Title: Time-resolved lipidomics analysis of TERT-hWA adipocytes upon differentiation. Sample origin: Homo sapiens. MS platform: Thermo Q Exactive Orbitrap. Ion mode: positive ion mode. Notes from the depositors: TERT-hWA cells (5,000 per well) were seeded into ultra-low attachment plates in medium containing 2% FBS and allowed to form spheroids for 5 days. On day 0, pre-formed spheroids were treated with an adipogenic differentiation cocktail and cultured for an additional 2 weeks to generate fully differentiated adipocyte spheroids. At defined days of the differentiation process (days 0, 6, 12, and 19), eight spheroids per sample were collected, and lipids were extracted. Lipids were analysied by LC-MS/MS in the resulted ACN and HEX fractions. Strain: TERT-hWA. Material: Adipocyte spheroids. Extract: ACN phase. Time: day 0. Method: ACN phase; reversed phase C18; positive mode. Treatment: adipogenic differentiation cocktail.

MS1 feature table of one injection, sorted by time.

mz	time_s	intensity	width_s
558.858	1266	1.5e5	915
563.822	1266	4.5e4	32
353.194	1266	4.4e4	24
964.786	1268	8.3e4	699
300.181	1268	6.7e4	868
628.194	1268	5.3e4	56
301.163	1268	5.1e4	64
379.253	1268	4.5e4	19
381.341	1271	4.7e4	32
378.901	1274	9.3e4	951
441.210	1274	5.4e4	69
357.204	1274	4.8e4	42
750.794	1276	1.1e5	857
285.169	1276	4.8e4	34
257.211	1279	4.5e4	21
252.051	1279	4.1e4	13
614.819	1282	1.5e5	918
263.163	1282	4.1e4	32
286.274	1284	4.0e4	29
563.370	1287	6.4e4	42
352.234	1287	5.4e4	67
538.146	1287	4.9e4	32
489.876	1287	4.7e4	24
923.747	1290	8.1e4	13
810.753	1290	6.9e4	104
562.521	1290	5.2e4	80
462.147	1292	7.8e4	170
279.180	1292	5.9e4	130
672.526	1292	4.3e4	16
391.258	1292	4.3e4	51
613.184	1295	5.8e4	32
402.358	1295	5.6e4	101
368.292	1295	5.3e4	34
815.710	1295	5.2e4	11
601.472	1295	5.2e4	61
321.206	1295	5.2e4	27
567.893	1298	7.0e4	849
300.114	1298	5.2e4	93
448.351	1298	4.8e4	27
631.809	1298	4.3e4	48
439.872	1300	5.3e4	226
327.382	1300	5.2e4	58
304.212	1300	4.9e4	88
897.731	1303	6.5e4	11
283.175	1303	5.3e4	61
665.461	1303	4.6e4	37
267.269	1303	4.4e4	51
305.172	1303	4.1e4	19
499.905	1306	9.7e4	884
638.657	1306	5.3e4	93
556.944	1306	5.1e4	32
560.424	1306	4.5e4	24
276.145	1306	4.2e4	16
399.178	1308	6.3e4	871
855.742	1311	1.0e5	19
285.965	1311	4.8e4	67
833.242	1311	4.8e4	21
392.229	1311	4.5e4	53
334.223	1311	4.5e4	54
850.786	1314	1.2e5	19
1032.773	1314	4.9e4	19
297.279	1314	4.2e4	13
818.782	1316	9.1e4	857
267.232	1316	5.2e4	40
421.889	1316	4.6e4	59
431.918	1319	1.2e5	915
363.930	1319	1.1e5	907
709.826	1322	8.0e4	857
309.284	1322	5.3e4	125
400.297	1322	4.4e4	56
694.833	1324	9.2e4	894
300.254	1324	5.7e4	200
538.164	1324	5.6e4	181
719.855	1327	8.6e4	819
420.260	1330	5.6e4	223
824.768	1330	5.2e4	13
286.274	1330	5.1e4	45
701.409	1330	4.9e4	13
322.223	1330	4.4e4	27
538.146	1332	4.6e4	32
327.382	1332	4.3e4	24
665.461	1335	5.8e4	117
341.267	1335	4.8e4	32
258.170	1338	6.5e4	704
330.264	1338	5.2e4	91
845.801	1338	5.1e4	43
252.217	1338	5.0e4	56
409.272	1338	4.7e4	13
371.885	1338	4.6e4	37
563.822	1338	4.4e4	51
353.194	1338	4.0e4	19
332.916	1340	4.8e4	69
688.521	1340	4.5e4	16
305.245	1343	8.8e4	693
291.193	1343	4.6e4	22
651.867	1346	1.1e5	824
273.139	1346	5.7e4	117
265.105	1346	5.3e4	200
421.889	1346	4.8e4	11
753.614	1348	5.2e4	16
305.172	1348	4.6e4	51
563.370	1348	4.2e4	38
329.230	1351	5.8e4	56
326.254	1351	5.7e4	117
301.163	1351	5.2e4	117
310.200	1354	7.0e4	411
635.880	1354	4.2e4	32
377.269	1357	5.3e4	38
463.131	1357	5.1e4	19
613.184	1357	5.0e4	51
408.231	1357	4.9e4	21
263.163	1357	4.5e4	48
353.194	1357	4.4e4	35
909.789	1359	6.2e4	34
300.114	1359	5.0e4	53
336.238	1359	4.5e4	21
391.258	1359	4.2e4	56
904.833	1362	8.0e4	37
283.175	1362	5.4e4	74
369.298	1362	5.1e4	54
352.103	1364	5.6e4	83
448.351	1367	5.5e4	122
346.032	1367	5.2e4	378
604.791	1367	4.5e4	53
910.794	1367	4.5e4	13
315.150	1370	5.8e4	114
845.800	1370	5.3e4	19
306.243	1375	6.4e4	817
400.298	1375	5.8e4	16
287.962	1375	5.5e4	48
297.279	1375	4.9e4	19
538.800	1378	5.9e4	178
252.051	1378	5.2e4	13
308.940	1378	4.8e4	59
954.756	1378	4.4e4	26
322.223	1378	4.4e4	16
400.903	1378	4.2e4	16
682.807	1380	1.3e5	918
355.282	1380	7.6e4	662
380.228	1380	4.9e4	19
803.544	1380	4.6e4	64
344.207	1380	4.5e4	16
777.813	1383	6.3e4	787
357.204	1383	5.7e4	119
555.177	1383	5.3e4	74
830.808	1386	5.1e4	90
427.246	1388	5.6e4	114
409.272	1388	5.1e4	26
355.173	1388	5.0e4	135
309.284	1391	5.8e4	53
334.295	1394	4.3e4	42
601.472	1396	4.5e4	50
563.822	1399	5.3e4	69
303.985	1399	4.2e4	29
295.190	1402	5.0e4	72
638.657	1402	5.0e4	19
300.114	1402	4.9e4	21
381.341	1404	5.2e4	117
407.280	1404	4.9e4	24
252.051	1404	4.7e4	42
659.514	1404	4.4e4	40
305.172	1407	4.9e4	19
359.859	1407	4.5e4	24
291.157	1407	4.4e4	11
367.210	1409	4.3e4	16
353.194	1412	5.4e4	72
268.199	1412	4.7e4	37
441.211	1415	5.4e4	74
273.139	1415	4.5e4	32
307.304	1415	4.1e4	24
377.269	1417	5.6e4	58
268.155	1417	5.4e4	130
560.423	1417	5.4e4	98
400.298	1417	5.2e4	19
252.217	1417	4.5e4	32
803.544	1420	4.3e4	32
463.132	1423	4.7e4	58
402.358	1425	6.0e4	66
371.101	1425	5.4e4	64
702.537	1425	5.3e4	144
594.602	1425	5.2e4	34
344.207	1425	4.7e4	24
300.254	1428	4.9e4	32
279.194	1431	5.0e4	53
562.520	1433	6.8e4	53
344.186	1433	5.8e4	29
352.103	1433	5.7e4	140
257.175	1433	5.0e4	74
305.172	1433	4.8e4	58
276.145	1433	4.6e4	21
845.801	1433	4.5e4	19
328.248	1436	5.9e4	353
322.296	1436	5.3e4	24
601.472	1436	4.4e4	21
311.295	1436	4.4e4	16
604.790	1439	5.8e4	21
369.298	1439	5.3e4	13
392.229	1439	5.2e4	101
309.284	1439	4.9e4	27
281.211	1439	4.6e4	21
